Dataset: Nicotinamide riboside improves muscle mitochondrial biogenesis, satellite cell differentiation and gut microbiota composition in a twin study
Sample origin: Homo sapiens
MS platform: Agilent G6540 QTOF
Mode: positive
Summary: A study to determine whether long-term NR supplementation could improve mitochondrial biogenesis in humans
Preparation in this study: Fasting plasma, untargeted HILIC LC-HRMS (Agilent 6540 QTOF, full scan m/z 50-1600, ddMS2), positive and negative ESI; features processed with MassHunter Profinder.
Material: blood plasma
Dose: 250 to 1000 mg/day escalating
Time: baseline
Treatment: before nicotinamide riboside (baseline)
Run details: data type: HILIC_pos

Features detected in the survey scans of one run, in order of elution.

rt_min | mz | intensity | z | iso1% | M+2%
1.54 | 672.526 | 4.3e2 | - | - | -
1.54 | 429.339 | 3.7e2 | - | - | -
1.55 | 339.346 | 1.6e3 | 1 | 26 | -
1.55 | 181.084 | 1.2e3 | - | - | -
1.55 | 301.119 | 1.1e3 | - | - | -
1.55 | 815.005 | 5.3e2 | - | - | -
1.55 | 172.097 | 5.0e2 | - | - | -
1.55 | 170.092 | 4.8e2 | - | - | -
1.55 | 234.097 | 4.7e2 | - | - | -
1.55 | 781.557 | 4.3e2 | - | - | -
1.56 | 963.641 | 1.4e3 | - | - | -
1.56 | 506.265 | 8.3e2 | - | - | -
1.56 | 229.198 | 6.7e2 | - | - | -
1.56 | 316.319 | 6.7e2 | - | - | -
1.56 | 347.314 | 4.5e2 | - | - | -
1.56 | 158.103 | 4.4e2 | - | - | -
1.56 | 475.280 | 4.2e2 | - | - | -
1.57 | 188.071 | 1.7e3 | - | - | -
1.57 | 923.013 | 7.2e2 | - | - | -
1.57 | 168.123 | 6.8e2 | - | - | -
1.57 | 146.059 | 5.8e2 | - | - | -
1.57 | 243.135 | 5.5e2 | - | - | -
1.57 | 257.224 | 4.7e2 | - | - | -
1.57 | 385.349 | 4.6e2 | - | - | -
1.57 | 256.175 | 4.1e2 | - | - | -
1.57 | 346.131 | 3.9e2 | - | - | -
1.57 | 235.131 | 3.7e2 | - | - | -
1.58 | 244.191 | 1.4e3 | - | - | -
1.58 | 347.232 | 7.9e2 | - | - | -
1.58 | 60.080 | 4.8e2 | - | - | -
1.58 | 532.437 | 4.0e2 | - | - | -
1.58 | 89.060 | 4.0e2 | - | - | -
1.59 | 299.139 | 8.8e2 | - | - | -
1.59 | 266.111 | 6.0e2 | - | - | -
1.59 | 708.498 | 5.1e2 | - | - | -
1.59 | 195.185 | 4.2e2 | - | - | -
1.60 | 538.536 | 6.1e2 | - | - | -
1.60 | 464.278 | 5.9e2 | - | - | -
1.60 | 631.176 | 4.5e2 | - | - | -
1.60 | 410.347 | 4.3e2 | - | - | -
1.61 | 807.573 | 5.6e2 | - | - | -
1.61 | 601.472 | 3.7e2 | - | - | -
1.62 | 343.991 | 5.8e2 | - | - | -
1.62 | 629.502 | 4.0e2 | - | - | -
1.63 | 540.365 | 7.8e2 | 1 | 39 | -
1.63 | 279.132 | 5.9e2 | - | - | -
1.63 | 150.127 | 5.4e2 | - | - | -
1.63 | 254.118 | 5.1e2 | - | - | -
1.63 | 359.122 | 4.5e2 | - | - | -
1.64 | 257.150 | 2.0e3 | - | - | -
1.64 | 371.166 | 7.4e2 | - | - | -
1.64 | 59.073 | 6.4e2 | - | - | -
1.64 | 364.141 | 5.8e2 | - | - | -
1.64 | 585.225 | 5.7e2 | - | - | -
1.64 | 243.206 | 5.3e2 | - | - | -
1.64 | 466.290 | 4.1e2 | - | - | -
1.65 | 454.328 | 6.2e2 | - | - | -
1.66 | 90.935 | 7.2e2 | - | - | -
1.66 | 363.308 | 5.6e2 | - | - | -
1.66 | 398.372 | 4.2e2 | - | - | -
1.67 | 173.165 | 1.4e3 | - | - | -
1.67 | 227.174 | 1.2e3 | - | - | -
1.67 | 497.423 | 9.8e2 | - | - | -
1.67 | 300.203 | 6.4e2 | - | - | -
1.67 | 499.344 | 4.2e2 | - | - | -
1.68 | 466.330 | 1.5e3 | 1 | 44 | -
1.68 | 453.398 | 8.4e2 | - | - | -
1.68 | 365.346 | 4.8e2 | - | - | -
1.69 | 288.290 | 1.9e3 | - | - | -
1.69 | 237.231 | 6.2e2 | - | - | -
1.70 | 143.118 | 1.9e3 | - | - | -
1.70 | 777.692 | 1.1e3 | - | - | -
1.70 | 114.090 | 7.5e2 | - | - | -
1.70 | 396.355 | 4.9e2 | - | - | -
1.71 | 302.197 | 1.3e3 | - | - | -
1.71 | 527.433 | 9.7e2 | - | - | -
1.71 | 527.296 | 8.5e2 | - | - | -
1.71 | 109.076 | 8.2e2 | - | - | -
1.71 | 314.172 | 5.8e2 | - | - | -
1.71 | 566.571 | 3.8e2 | - | - | -
1.72 | 308.295 | 1.7e3 | 1 | 26 | -
1.72 | 464.315 | 1.5e3 | - | - | -
1.72 | 548.275 | 9.3e2 | - | - | -
1.72 | 130.098 | 7.5e2 | - | - | -
1.72 | 163.042 | 4.6e2 | - | - | -
1.73 | 239.149 | 8.5e2 | - | - | -
1.73 | 154.073 | 7.2e2 | - | - | -
1.73 | 679.512 | 6.6e2 | - | - | -
1.73 | 428.385 | 4.7e2 | - | - | -
1.73 | 289.187 | 4.6e2 | - | - | -
1.73 | 665.462 | 4.3e2 | - | - | -
1.73 | 422.350 | 4.2e2 | - | - | -
1.73 | 528.312 | 4.0e2 | - | - | -
1.74 | 485.359 | 1.1e3 | - | - | -
1.74 | 322.285 | 9.7e2 | - | - | -
1.74 | 290.287 | 5.7e2 | - | - | -
1.74 | 785.590 | 5.4e2 | - | - | -
1.74 | 206.191 | 5.1e2 | - | - | -
1.74 | 385.352 | 5.0e2 | - | - | -
1.74 | 364.305 | 4.1e2 | - | - | -
1.75 | 454.378 | 4.6e2 | - | - | -
1.75 | 152.100 | 4.3e2 | - | - | -
1.75 | 132.065 | 3.7e2 | - | - | -
1.76 | 183.113 | 8.7e2 | - | - | -
1.76 | 702.537 | 6.0e2 | - | - | -
1.76 | 440.384 | 4.6e2 | - | - | -
1.77 | 524.273 | 1.1e3 | - | - | -
1.77 | 283.141 | 8.0e2 | - | - | -
1.77 | 111.091 | 4.0e2 | - | - | -
1.77 | 133.080 | 3.7e2 | - | - | -
1.78 | 664.457 | 1.2e3 | - | - | -
1.78 | 193.142 | 6.3e2 | - | - | -
1.78 | 504.306 | 6.2e2 | - | - | -
1.78 | 541.450 | 6.1e2 | - | - | -
1.78 | 472.372 | 5.1e2 | - | - | -
1.78 | 243.207 | 4.9e2 | - | - | -
1.78 | 136.050 | 4.7e2 | - | - | -
1.78 | 334.139 | 4.3e2 | - | - | -
1.78 | 452.357 | 4.1e2 | - | - | -
1.78 | 572.451 | 3.8e2 | - | - | -
1.79 | 512.334 | 2.1e3 | 1 | 38 | -
1.79 | 438.299 | 2.1e3 | 1 | 29 | -
1.79 | 166.072 | 1.7e3 | - | - | -
1.79 | 528.301 | 8.0e2 | - | - | -
1.79 | 168.122 | 6.5e2 | - | - | -
1.79 | 534.314 | 6.2e2 | - | - | -
1.79 | 137.045 | 4.0e2 | - | - | -
1.80 | 482.324 | 2.0e3 | 1 | 18 | -
1.80 | 199.130 | 6.5e2 | - | - | -
1.80 | 584.260 | 4.1e2 | - | - | -
1.81 | 266.114 | 1.3e3 | - | - | -
1.81 | 312.326 | 1.2e3 | - | - | -
1.81 | 541.368 | 8.8e2 | - | - | -
1.81 | 460.280 | 8.5e2 | - | - | -
1.81 | 257.223 | 6.9e2 | - | - | -
1.81 | 229.194 | 6.3e2 | - | - | -
1.81 | 340.352 | 4.6e2 | - | - | -
1.82 | 480.308 | 1.8e3 | 1 | 41 | -
1.82 | 688.525 | 4.5e2 | - | - | -
1.82 | 538.536 | 4.5e2 | - | - | -
1.82 | 494.321 | 4.1e2 | - | - | -
1.83 | 134.117 | 1.4e3 | - | - | -
1.83 | 272.234 | 8.3e2 | - | - | -
1.83 | 279.171 | 7.2e2 | - | - | -
1.83 | 385.346 | 5.3e2 | - | - | -
1.83 | 156.113 | 4.6e2 | - | - | -
1.84 | 234.222 | 5.6e2 | - | - | -
1.84 | 142.097 | 5.1e2 | - | - | -
1.84 | 224.129 | 3.8e2 | - | - | -
1.85 | 226.084 | 1.6e3 | - | - | -
1.85 | 147.983 | 4.4e2 | - | - | -
1.85 | 125.089 | 4.2e2 | - | - | -
1.85 | 372.277 | 4.0e2 | - | - | -
1.85 | 145.134 | 3.8e2 | - | - | -
1.86 | 538.350 | 7.3e2 | - | - | -
1.86 | 133.062 | 5.4e2 | - | - | -
1.87 | 783.577 | 7.8e2 | - | - | -
1.87 | 171.150 | 5.7e2 | - | - | -
1.87 | 290.286 | 4.1e2 | - | - | -
1.88 | 500.275 | 1.5e3 | - | - | -
1.88 | 337.143 | 9.3e2 | - | - | -
1.88 | 396.355 | 4.1e2 | - | - | -
1.88 | 283.172 | 3.8e2 | - | - | -
1.89 | 265.117 | 1.0e3 | - | - | -
1.89 | 378.329 | 8.2e2 | - | - | -
1.89 | 168.124 | 7.6e2 | - | - | -
1.89 | 391.288 | 5.7e2 | - | - | -
1.89 | 562.346 | 5.1e2 | - | - | -
1.90 | 199.083 | 1.1e3 | - | - | -
1.90 | 428.337 | 8.7e2 | - | - | -
1.90 | 100.050 | 8.1e2 | - | - | -
1.90 | 601.471 | 4.3e2 | - | - | -
1.92 | 454.295 | 1.7e3 | - | - | -
1.92 | 243.204 | 6.4e2 | - | - | -
1.92 | 319.286 | 5.6e2 | - | - | -
1.92 | 369.348 | 4.7e2 | - | - | -
1.92 | 181.169 | 4.2e2 | - | - | -
1.92 | 810.600 | 4.0e2 | - | - | -
1.92 | 274.167 | 4.0e2 | - | - | -
1.93 | 244.192 | 1.4e3 | - | - | -
1.93 | 299.139 | 1.2e3 | - | - | -
1.93 | 242.223 | 9.1e2 | - | - | -
1.93 | 143.154 | 9.1e2 | - | - | -
1.93 | 381.341 | 6.1e2 | - | - | -
1.93 | 476.276 | 6.0e2 | - | - | -
1.93 | 354.339 | 4.1e2 | - | - | -
1.94 | 626.301 | 1.8e3 | 1 | 37 | -
1.94 | 227.173 | 1.2e3 | - | - | -
1.94 | 301.117 | 7.2e2 | - | - | -
1.94 | 181.134 | 6.4e2 | - | - | -
1.94 | 195.185 | 5.9e2 | - | - | -
1.94 | 536.337 | 4.5e2 | - | - | -
1.94 | 325.200 | 4.3e2 | - | - | -
1.94 | 131.162 | 4.3e2 | - | - | -
1.95 | 530.321 | 5.6e2 | - | - | -
1.95 | 708.500 | 4.9e2 | - | - | -
1.95 | 213.142 | 4.0e2 | - | - | -
1.96 | 213.196 | 6.2e2 | - | - | -
1.96 | 551.211 | 6.1e2 | - | - | -
1.96 | 325.204 | 4.0e2 | - | - | -
1.96 | 435.181 | 3.8e2 | - | - | -
1.97 | 192.106 | 1.4e3 | - | - | -
1.97 | 313.155 | 9.1e2 | - | - | -
1.97 | 923.010 | 7.4e2 | - | - | -
1.97 | 428.383 | 7.0e2 | - | - | -
1.97 | 272.234 | 6.1e2 | - | - | -
1.97 | 199.127 | 5.7e2 | - | - | -
1.97 | 542.321 | 5.5e2 | - | - | -
1.97 | 115.086 | 4.8e2 | - | - | -
1.97 | 198.161 | 4.6e2 | - | - | -
1.97 | 396.358 | 4.3e2 | - | - | -
1.97 | 174.127 | 4.3e2 | - | - | -
1.97 | 175.079 | 4.2e2 | - | - | -
1.97 | 251.153 | 4.2e2 | - | - | -
1.98 | 112.039 | 1.5e3 | - | - | -
1.98 | 344.205 | 9.5e2 | - | - | -
1.98 | 564.248 | 7.9e2 | - | - | -
1.98 | 391.340 | 7.7e2 | - | - | -
1.98 | 1051.576 | 6.3e2 | 1 | 81 | -
1.99 | 565.566 | 9.1e2 | - | - | -
1.99 | 453.397 | 7.7e2 | - | - | -
1.99 | 156.113 | 4.9e2 | - | - | -
1.99 | 300.203 | 4.6e2 | - | - | -
1.99 | 92.933 | 3.9e2 | - | - | -
2.00 | 546.256 | 8.8e2 | - | - | -
2.00 | 237.233 | 7.1e2 | - | - | -
2.00 | 193.142 | 5.7e2 | - | - | -
2.00 | 287.170 | 5.1e2 | - | - | -
2.01 | 336.318 | 1.0e3 | - | - | -
2.01 | 1027.577 | 9.2e2 | - | - | -
2.01 | 256.178 | 5.3e2 | - | - | -
2.01 | 498.401 | 4.7e2 | - | - | -
2.01 | 167.117 | 4.1e2 | - | - | -
2.02 | 601.265 | 1.2e3 | 1 | 37 | -
2.02 | 1003.578 | 8.7e2 | 1 | 48 | -
2.02 | 174.124 | 8.5e2 | - | - | -
2.02 | 364.141 | 5.9e2 | - | - | -
2.02 | 454.378 | 4.8e2 | - | - | -
2.02 | 280.238 | 4.8e2 | - | - | -
2.02 | 290.285 | 4.0e2 | - | - | -
2.03 | 540.248 | 1.2e3 | 1 | 33 | -
2.03 | 469.387 | 6.1e2 | - | - | -
2.03 | 1025.558 | 4.6e2 | - | - | -
2.03 | 1005.590 | 4.6e2 | - | - | -
2.03 | 251.184 | 4.4e2 | - | - | -
2.03 | 675.675 | 4.3e2 | - | - | -
2.03 | 547.264 | 4.0e2 | - | - | -
2.03 | 107.070 | 3.9e2 | - | - | -
2.04 | 513.419 | 8.0e2 | - | - | -
2.04 | 337.317 | 3.8e2 | - | - | -
2.05 | 534.316 | 1.7e3 | 1 | 30 | -
2.05 | 386.120 | 4.7e2 | - | - | -
2.05 | 462.318 | 4.4e2 | - | - | -
2.05 | 211.142 | 4.4e2 | - | - | -
2.05 | 124.039 | 3.9e2 | - | - | -
2.06 | 145.984 | 9.2e2 | - | - | -
2.06 | 316.322 | 7.5e2 | - | - | -
2.06 | 234.222 | 7.3e2 | - | - | -
2.06 | 702.537 | 6.0e2 | - | - | -
2.06 | 171.150 | 3.7e2 | - | - | -
2.07 | 223.217 | 5.0e2 | - | - | -
2.07 | 334.139 | 4.7e2 | - | - | -
2.08 | 180.102 | 8.8e2 | - | - | -
2.08 | 259.105 | 8.2e2 | - | - | -
2.08 | 378.177 | 5.7e2 | - | - | -
2.08 | 710.206 | 4.6e2 | - | - | -
2.08 | 572.456 | 4.1e2 | - | - | -
2.09 | 301.140 | 1.0e3 | - | - | -
2.09 | 257.224 | 5.4e2 | - | - | -
2.09 | 283.174 | 4.7e2 | - | - | -
2.09 | 119.089 | 4.7e2 | - | - | -
2.10 | 130.050 | 1.9e3 | - | - | -
2.10 | 551.212 | 1.2e3 | - | - | -
2.10 | 518.264 | 7.1e2 | - | - | -
2.10 | 112.050 | 6.6e2 | - | - | -
2.10 | 290.285 | 4.4e2 | - | - | -
2.10 | 172.096 | 4.2e2 | - | - | -
2.11 | 248.093 | 7.9e2 | - | - | -
2.11 | 289.292 | 5.7e2 | - | - | -
2.11 | 347.315 | 4.6e2 | - | - | -
2.11 | 398.372 | 3.7e2 | - | - | -
2.12 | 105.954 | 1.8e3 | - | - | -
2.12 | 242.220 | 6.4e2 | - | - | -
2.12 | 111.055 | 5.4e2 | - | - | -
2.12 | 224.129 | 5.3e2 | - | - | -
2.12 | 349.249 | 4.5e2 | - | - | -
2.13 | 126.066 | 1.3e3 | - | - | -
2.13 | 656.314 | 6.6e2 | - | - | -
2.13 | 155.118 | 5.8e2 | - | - | -
2.13 | 346.133 | 5.5e2 | - | - | -
2.13 | 229.195 | 5.0e2 | - | - | -
2.13 | 272.235 | 5.0e2 | - | - | -
2.13 | 325.201 | 4.0e2 | - | - | -
2.14 | 351.330 | 7.8e2 | - | - | -
2.14 | 300.156 | 7.7e2 | - | - | -
2.14 | 224.134 | 4.9e2 | - | - | -
2.14 | 208.167 | 4.1e2 | - | - | -
2.14 | 385.348 | 4.1e2 | - | - | -
2.16 | 522.255 | 1.1e3 | - | - | -
2.16 | 516.248 | 7.7e2 | - | - | -
2.16 | 977.559 | 6.8e2 | - | - | -
2.16 | 955.579 | 6.7e2 | - | - | -
2.16 | 956.581 | 6.5e2 | 1 | 61 | -
2.16 | 274.167 | 4.9e2 | - | - | -
2.16 | 567.179 | 3.9e2 | - | - | -
2.17 | 333.144 | 1.2e3 | - | - | -
2.17 | 357.688 | 8.9e2 | - | - | -
2.17 | 266.224 | 8.3e2 | - | - | -
2.17 | 359.124 | 7.6e2 | - | - | -
2.17 | 199.128 | 6.5e2 | - | - | -
2.17 | 59.060 | 5.9e2 | - | - | -
2.17 | 566.564 | 4.4e2 | - | - | -
2.17 | 528.426 | 4.0e2 | - | - | -
2.17 | 645.495 | 3.7e2 | - | - | -
2.18 | 697.336 | 2.0e3 | 1 | 36 | -
2.18 | 257.221 | 5.0e2 | - | - | -
2.18 | 282.277 | 4.4e2 | - | - | -
2.18 | 354.341 | 4.1e2 | - | - | -
2.18 | 396.361 | 4.0e2 | - | - | -
2.18 | 542.424 | 4.0e2 | - | - | -
2.19 | 245.187 | 1.6e3 | - | - | -
2.19 | 144.102 | 1.2e3 | - | - | -
2.19 | 157.134 | 6.7e2 | - | - | -
2.19 | 518.322 | 4.2e2 | - | - | -
2.20 | 333.299 | 7.8e2 | - | - | -
2.20 | 522.355 | 6.3e2 | - | - | -
2.21 | 230.139 | 7.6e2 | - | - | -
2.21 | 318.182 | 6.5e2 | - | - | -
2.21 | 129.139 | 5.8e2 | - | - | -
2.21 | 210.161 | 5.4e2 | - | - | -
2.21 | 708.492 | 5.1e2 | - | - | -
2.21 | 408.331 | 3.9e2 | - | - | -
2.22 | 498.258 | 7.2e2 | - | - | -
2.22 | 185.166 | 4.7e2 | - | - | -
2.23 | 285.298 | 7.8e2 | - | - | -
2.23 | 242.223 | 5.1e2 | - | - | -
2.23 | 224.129 | 4.7e2 | - | - | -
2.23 | 784.579 | 4.2e2 | - | - | -
2.23 | 334.305 | 4.1e2 | - | - | -
2.23 | 426.365 | 3.9e2 | - | - | -
2.23 | 334.138 | 3.8e2 | - | - | -
2.24 | 193.141 | 6.9e2 | - | - | -
2.24 | 154.097 | 6.7e2 | - | - | -
2.24 | 158.069 | 5.3e2 | - | - | -
2.24 | 453.348 | 4.5e2 | - | - | -
2.25 | 483.408 | 1.3e3 | - | - | -
2.25 | 200.140 | 1.2e3 | - | - | -
2.25 | 153.138 | 5.4e2 | - | - | -
2.25 | 566.570 | 4.3e2 | - | - | -
2.26 | 271.093 | 1.2e3 | - | - | -
2.26 | 276.196 | 1.1e3 | - | - | -
2.26 | 378.325 | 6.7e2 | - | - | -
2.26 | 195.148 | 5.8e2 | - | - | -
2.26 | 452.277 | 5.4e2 | - | - | -
2.26 | 198.157 | 4.0e2 | - | - | -
2.27 | 312.155 | 4.4e2 | - | - | -
2.27 | 364.142 | 4.3e2 | - | - | -
2.28 | 296.148 | 9.6e2 | - | - | -
2.28 | 385.347 | 3.9e2 | - | - | -
2.29 | 299.139 | 1.9e3 | - | - | -
2.29 | 708.496 | 5.1e2 | - | - | -
2.29 | 90.090 | 4.0e2 | - | - | -
2.30 | 440.379 | 7.6e2 | - | - | -
2.30 | 484.406 | 5.8e2 | - | - | -
2.30 | 306.278 | 4.6e2 | - | - | -
2.30 | 138.056 | 4.5e2 | - | - | -
2.31 | 227.173 | 1.1e3 | - | - | -
2.31 | 688.519 | 5.4e2 | - | - | -
2.31 | 436.184 | 4.4e2 | - | - | -
2.31 | 472.373 | 3.8e2 | - | - | -
2.32 | 290.284 | 6.4e2 | - | - | -
2.32 | 466.296 | 5.5e2 | - | - | -
2.32 | 142.097 | 4.6e2 | - | - | -
2.32 | 150.126 | 4.0e2 | - | - | -
2.33 | 282.280 | 1.0e3 | - | - | -
2.33 | 229.200 | 5.3e2 | - | - | -
2.33 | 428.388 | 4.9e2 | - | - | -
2.33 | 119.090 | 4.5e2 | - | - | -
2.33 | 251.183 | 4.3e2 | - | - | -
2.34 | 365.345 | 6.1e2 | - | - | -
2.34 | 116.082 | 4.1e2 | - | - | -
2.35 | 557.447 | 6.1e2 | - | - | -
2.35 | 197.129 | 4.7e2 | - | - | -
2.36 | 384.347 | 1.4e3 | - | - | -
2.36 | 381.341 | 5.6e2 | - | - | -
2.36 | 111.092 | 4.3e2 | - | - | -
2.36 | 174.124 | 4.1e2 | - | - | -
2.36 | 213.145 | 4.1e2 | - | - | -
2.37 | 239.149 | 8.1e2 | - | - | -
2.37 | 148.111 | 4.9e2 | - | - | -
2.37 | 136.050 | 4.2e2 | - | - | -
2.37 | 521.272 | 3.9e2 | - | - | -
2.38 | 289.293 | 5.7e2 | - | - | -
2.38 | 347.313 | 5.6e2 | - | - | -
2.39 | 212.145 | 1.2e3 | - | - | -
2.39 | 256.175 | 4.0e2 | - | - | -
2.40 | 300.203 | 5.5e2 | - | - | -
2.40 | 158.963 | 5.4e2 | - | - | -
2.40 | 288.251 | 3.9e2 | - | - | -
2.41 | 409.370 | 7.0e2 | - | - | -
